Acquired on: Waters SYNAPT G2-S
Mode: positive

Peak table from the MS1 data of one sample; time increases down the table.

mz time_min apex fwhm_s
184.097 2.27 3.1e3 8
118.066 2.27 2.1e3 5
153.090 2.27 2.0e3 4
344.207 2.27 1.8e3 6
301.121 2.27 1.2e3 5
283.166 2.27 6.8e2 7
203.107 2.27 4.3e2 12
266.138 2.29 7.4e3 4
351.137 2.29 6.2e3 4
306.131 2.29 5.3e3 3
211.145 2.29 4.5e3 3
357.152 2.29 2.6e3 5
274.108 2.29 2.0e3 5
165.128 2.29 2.0e3 4
307.076 2.29 1.8e3 6
151.076 2.29 1.7e3 9
349.122 2.29 9.2e2 7
258.133 2.29 7.8e2 4
298.145 2.29 6.5e2 9
383.132 2.29 6.1e2 4
281.136 2.29 5.6e2 20
503.122 2.31 5.7e3 5
327.203 2.31 5.0e3 3
239.126 2.31 2.6e3 4
249.110 2.31 2.1e3 6
259.108 2.31 2.0e3 3
103.055 2.31 1.8e3 3
181.123 2.31 1.3e3 4
212.128 2.31 1.0e3 9
176.071 2.31 9.4e2 4
331.139 2.31 6.8e2 5
173.118 2.31 5.9e2 6
139.074 2.32 4.2e3 3
399.107 2.32 2.4e3 5
159.092 2.32 1.6e3 4
371.131 2.32 1.5e3 14
333.123 2.32 1.5e3 5
167.071 2.32 1.4e3 3
155.107 2.32 9.6e2 12
145.030 2.32 4.8e2 10
433.113 2.34 4.5e3 3
328.210 2.34 2.3e3 5
123.045 2.34 2.0e3 7
282.132 2.34 1.5e3 4
285.131 2.34 1.4e3 4
412.143 2.34 1.3e3 4
251.090 2.34 8.1e2 12
225.148 2.34 6.6e2 10
326.196 2.36 4.7e3 6
468.249 2.36 2.7e3 4
293.149 2.36 1.8e3 8
369.152 2.36 1.7e3 7
121.065 2.36 1.6e3 5
162.092 2.36 1.4e3 4
188.108 2.36 1.3e3 5
188.071 2.36 1.3e3 5
299.127 2.36 1.3e3 6
311.147 2.36 1.1e3 13
305.149 2.36 7.7e2 16
237.112 2.36 7.1e2 9
147.045 2.36 4.8e2 9
323.146 2.36 4.7e2 4
276.125 2.36 4.4e2 9
231.080 2.37 2.2e3 4
275.100 2.37 2.2e3 4
267.121 2.37 1.9e3 9
146.060 2.37 1.8e3 7
223.132 2.37 1.2e3 11
325.162 2.37 8.3e2 10
221.079 2.37 6.4e2 16
292.119 2.37 4.4e2 4
174.091 2.39 3.1e3 7
162.055 2.39 1.4e3 5
328.176 2.39 1.3e3 12
242.175 2.39 8.3e2 7
225.124 2.39 8.3e2 8
283.153 2.39 5.0e2 12
254.103 2.39 4.2e2 20
250.108 2.39 4.2e2 11
180.139 2.41 5.9e3 5
111.081 2.41 5.9e3 5
109.102 2.41 5.7e3 7
425.177 2.41 3.6e3 5
151.112 2.41 3.5e3 5
170.082 2.41 2.9e3 5
123.117 2.41 2.8e3 7
233.154 2.41 1.4e3 8
207.066 2.41 1.3e3 8
284.092 2.41 1.1e3 8
355.174 2.41 9.5e2 11
359.168 2.41 8.1e2 6
112.113 2.41 7.2e2 8
288.122 2.41 7.2e2 15
148.077 2.41 6.5e2 4
343.135 2.41 6.3e2 8
177.091 2.41 6.2e2 21
355.117 2.41 3.5e2 14
175.148 2.43 7.3e3 5
427.193 2.43 3.5e3 5
133.101 2.43 3.3e3 6
328.184 2.43 2.0e3 4
119.086 2.43 1.4e3 7
193.159 2.43 1.1e3 4
177.128 2.43 1.0e3 5
159.117 2.43 6.0e2 29
221.155 2.43 4.0e2 10
149.096 2.45 4.1e3 8
242.139 2.45 3.8e3 6
201.126 2.45 9.8e2 21
442.173 2.45 9.4e2 6
239.089 2.45 9.2e2 8
178.123 2.45 7.6e2 8
311.184 2.45 7.5e2 13
280.097 2.45 5.9e2 15
265.143 2.45 4.6e2 41
182.129 2.47 6.8e3 6
264.121 2.47 5.9e3 5
426.175 2.47 4.1e3 5
224.128 2.47 4.0e3 4
304.121 2.47 1.4e3 5
120.081 2.47 1.3e3 5
322.133 2.47 1.3e3 9
239.125 2.47 5.2e2 6
238.144 2.47 4.1e2 4
317.215 2.49 4.7e3 3
241.105 2.49 1.7e3 12
498.259 2.49 1.6e3 6
209.117 2.49 9.6e2 10
137.060 2.49 6.3e2 17
205.087 2.49 3.7e2 16
178.087 2.51 3.8e3 10
150.092 2.51 3.1e3 8
369.152 2.51 3.0e3 3
132.081 2.51 1.5e3 11
224.092 2.51 1.2e3 6
401.182 2.51 1.1e3 5
263.089 2.51 5.1e2 10
196.095 2.52 3.4e3 4
181.087 2.52 2.9e3 4
223.096 2.52 2.7e3 4
285.076 2.52 1.7e3 3
246.074 2.52 1.0e3 6
293.139 2.52 7.9e2 13
281.102 2.52 4.7e2 5
157.122 2.54 4.7e3 4
315.144 2.54 2.5e3 4
156.065 2.54 2.4e3 4
197.115 2.54 2.2e3 5
139.112 2.54 2.1e3 4
166.123 2.54 2.0e3 5
259.097 2.54 1.9e3 5
287.091 2.54 1.4e3 4
155.107 2.54 1.3e3 4
282.130 2.54 1.1e3 4
149.059 2.54 8.7e2 5
385.146 2.56 3.7e3 8
220.097 2.56 2.1e3 3
192.102 2.56 2.0e3 4
107.050 2.56 1.5e3 4
183.102 2.56 1.3e3 5
201.113 2.56 1.0e3 8
307.165 2.56 8.5e2 4
452.154 2.56 8.3e2 6
280.121 2.56 8.0e2 6
194.118 2.56 6.4e2 23
214.144 2.57 1.4e3 3
196.133 2.57 1.2e3 4
151.039 2.57 1.1e3 4
240.159 2.57 1.0e3 4
795.119 2.57 7.6e2 5
267.135 2.57 6.3e2 6
226.144 2.59 6.4e3 4
191.070 2.59 2.5e3 3
337.212 2.59 2.2e3 3
225.110 2.59 1.7e3 4
180.139 2.59 1.4e3 5
265.154 2.59 1.3e3 3
337.164 2.59 6.8e2 41
170.081 2.59 5.8e2 6
161.060 2.59 3.8e2 13
174.092 2.61 2.3e3 4
286.108 2.61 1.0e3 4
179.071 2.61 4.5e2 6
221.116 2.61 3.6e2 9
410.180 2.63 3.1e3 3
186.091 2.63 2.6e3 3
130.050 2.63 9.8e2 6
617.235 2.63 7.8e2 4
409.178 2.63 7.3e2 7
292.157 2.63 6.9e2 4
247.133 2.63 6.5e2 16
313.163 2.63 5.6e2 19
239.090 2.63 5.2e2 5
265.103 2.63 5.2e2 21
290.138 2.63 4.3e2 5
275.129 2.63 3.5e2 10
188.071 2.64 5.7e3 4
371.131 2.64 5.6e3 3
173.117 2.64 3.6e3 3
160.076 2.64 3.5e3 4
146.061 2.64 2.3e3 4
130.066 2.64 2.2e3 4
118.066 2.64 2.0e3 5
300.088 2.64 1.1e3 6
144.082 2.64 8.1e2 6
331.173 2.64 7.5e2 10
187.113 2.64 4.5e2 12
309.164 2.64 3.5e2 9
244.155 2.66 4.3e3 4
123.117 2.66 3.8e3 4
169.123 2.66 2.7e3 4
221.128 2.66 2.5e3 3
385.147 2.66 2.4e3 3
491.805 2.66 2.4e3 4
151.112 2.66 2.0e3 4
649.137 2.66 7.9e2 9
319.152 2.66 5.3e2 5
175.039 2.66 3.9e2 7
226.144 2.68 7.8e3 6
264.121 2.68 6.0e3 5
242.139 2.68 3.3e3 5
175.149 2.68 2.7e3 5
644.181 2.68 1.9e3 9
133.102 2.68 1.5e3 7
451.122 2.68 1.4e3 18
447.091 2.68 1.4e3 6
219.139 2.68 1.1e3 6
287.055 2.68 9.6e2 5
337.121 2.68 5.0e2 7
329.158 2.68 4.6e2 7
186.113 2.68 4.5e2 6
147.045 2.68 3.8e2 11
173.133 2.69 3.3e3 4
153.091 2.69 2.2e3 7
295.152 2.69 1.5e3 7
191.143 2.69 1.2e3 6
273.167 2.69 1.2e3 7
295.189 2.69 1.1e3 6
204.102 2.69 8.6e2 7
143.085 2.69 5.3e2 7
210.112 2.69 4.5e2 8
281.135 2.69 4.4e2 7
181.122 2.69 4.0e2 14
287.146 2.72 3.6e3 6
259.096 2.72 1.3e3 4
181.086 2.72 1.2e3 5
357.188 2.72 6.0e2 6
203.107 2.72 5.3e2 9
151.075 2.72 4.8e2 17
263.164 2.72 3.9e2 20
269.136 2.74 4.8e3 3
225.123 2.74 1.5e3 3
325.199 2.74 1.4e3 8
223.131 2.74 1.3e3 5
229.141 2.74 6.3e2 18
241.145 2.74 4.0e2 9
162.092 2.76 5.9e3 5
161.107 2.76 1.6e3 7
234.149 2.76 1.2e3 6
274.108 2.76 1.1e3 3
179.118 2.76 1.0e3 6
249.185 2.76 8.0e2 5
251.139 2.76 4.5e2 4
164.107 2.76 4.0e2 40
186.091 2.77 3.8e3 3
385.147 2.77 3.1e3 3
387.162 2.77 1.1e3 10
311.183 2.77 4.3e2 15
501.173 2.79 5.1e3 6
285.148 2.79 3.8e3 6
107.050 2.79 3.3e3 4
174.058 2.79 2.4e3 5
159.080 2.79 1.9e3 6
133.065 2.79 1.5e3 4
147.081 2.79 1.2e3 7
120.996 2.79 1.2e3 4
173.096 2.79 1.1e3 7
193.086 2.79 8.3e2 5
362.170 2.79 7.9e2 7
153.055 2.79 6.9e2 4
176.071 2.79 5.9e2 8
426.163 2.79 3.7e2 5
409.183 2.81 7.7e3 5
287.091 2.81 1.8e3 5
351.178 2.81 9.7e2 3
396.168 2.81 7.8e2 5
133.101 2.83 5.4e3 5
119.086 2.83 4.6e3 5
285.075 2.83 1.9e3 4
210.111 2.83 1.6e3 4
189.127 2.83 1.6e3 4
233.152 2.83 1.6e3 5
423.163 2.83 1.6e3 7
199.022 2.83 1.5e3 4
147.117 2.83 1.3e3 7
105.070 2.83 1.0e3 8
383.169 2.83 9.7e2 4
193.158 2.83 7.1e2 5
173.133 2.83 6.1e2 4
370.192 2.83 5.4e2 6
307.153 2.83 3.9e2 22
212.127 2.83 3.7e2 6
371.167 2.84 2.4e3 4
237.149 2.84 2.0e3 4
331.171 2.84 1.2e3 3
255.159 2.84 1.1e3 6
239.127 2.84 1.0e3 6
473.171 2.84 8.5e2 6
306.132 2.84 8.4e2 12
149.132 2.84 6.9e2 8
194.117 2.84 6.2e2 5
125.987 2.84 3.9e2 25
307.117 2.84 3.6e2 6
213.185 2.86 4.3e3 4
427.167 2.86 3.6e3 5
121.101 2.86 3.4e3 7
268.154 2.86 2.8e3 4
250.144 2.86 2.6e3 3
195.174 2.86 2.4e3 6
295.188 2.86 1.8e3 4
389.216 2.86 1.4e3 6
107.086 2.86 1.3e3 8
371.206 2.86 1.3e3 5
214.085 2.86 1.3e3 9
175.112 2.86 1.1e3 5
193.122 2.86 9.8e2 6
443.134 2.86 7.6e2 6
265.155 2.86 6.4e2 7
235.168 2.86 6.0e2 12
433.181 2.86 5.9e2 5
413.178 2.86 4.9e2 7
236.092 2.86 4.5e2 10
251.125 2.86 4.5e2 15
144.102 2.86 4.2e2 18
137.133 2.86 4.1e2 7
491.118 2.88 5.8e3 4
331.127 2.88 4.2e3 3
235.108 2.88 3.5e3 3
277.118 2.88 2.8e3 5
134.097 2.88 2.3e3 4
275.091 2.88 1.8e3 5
267.134 2.88 1.6e3 3
315.086 2.88 1.6e3 4
249.149 2.88 1.1e3 6
197.118 2.88 1.0e3 5
442.127 2.88 9.7e2 6
135.117 2.88 9.3e2 8
192.103 2.88 9.3e2 5
225.043 2.88 6.7e2 5
237.112 2.88 5.4e2 8
181.050 2.88 5.0e2 9
395.225 2.88 4.4e2 4
279.122 2.88 3.5e2 16
240.160 2.89 1.1e3 4
149.060 2.89 1.1e3 6
259.096 2.89 6.2e2 6
231.139 2.89 5.1e2 12
175.075 2.89 4.1e2 7
271.060 2.91 6.4e3 4
203.128 2.91 1.7e3 8
285.131 2.91 1.2e3 4
447.091 2.91 1.1e3 4
157.123 2.91 9.1e2 8
321.166 2.91 8.3e2 8
223.094 2.91 7.0e2 6
245.153 2.91 5.8e2 11
281.136 2.91 4.7e2 8
473.206 2.91 4.1e2 5
245.137 2.91 4.1e2 5
205.083 2.91 4.0e2 7
429.171 2.91 3.6e2 9
171.149 2.91 3.6e2 32
387.162 2.93 5.9e3 5
170.060 2.93 3.0e3 4
264.121 2.93 2.3e3 5
185.118 2.93 1.4e3 9
253.142 2.93 8.1e2 9
382.208 2.93 5.3e2 5
403.126 2.93 5.1e2 6
153.055 2.93 4.7e2 5
403.139 2.93 4.2e2 5
226.144 2.95 3.4e3 5
311.160 2.95 2.0e3 4
333.142 2.95 1.1e3 5
449.108 2.95 7.5e2 6
301.125 2.95 5.3e2 7
321.144 2.95 3.9e2 6
346.222 2.96 3.8e3 5
360.144 2.96 3.6e2 5
130.050 2.99 4.3e3 4
412.197 2.99 3.4e3 5
151.076 2.99 2.9e3 5
308.152 2.99 2.8e3 5
330.135 2.99 2.3e3 4
167.107 2.99 1.7e3 8
269.172 2.99 1.4e3 13
109.065 2.99 1.2e3 5
178.087 2.99 1.0e3 13
293.135 2.99 8.4e2 6
251.140 2.99 8.0e2 7
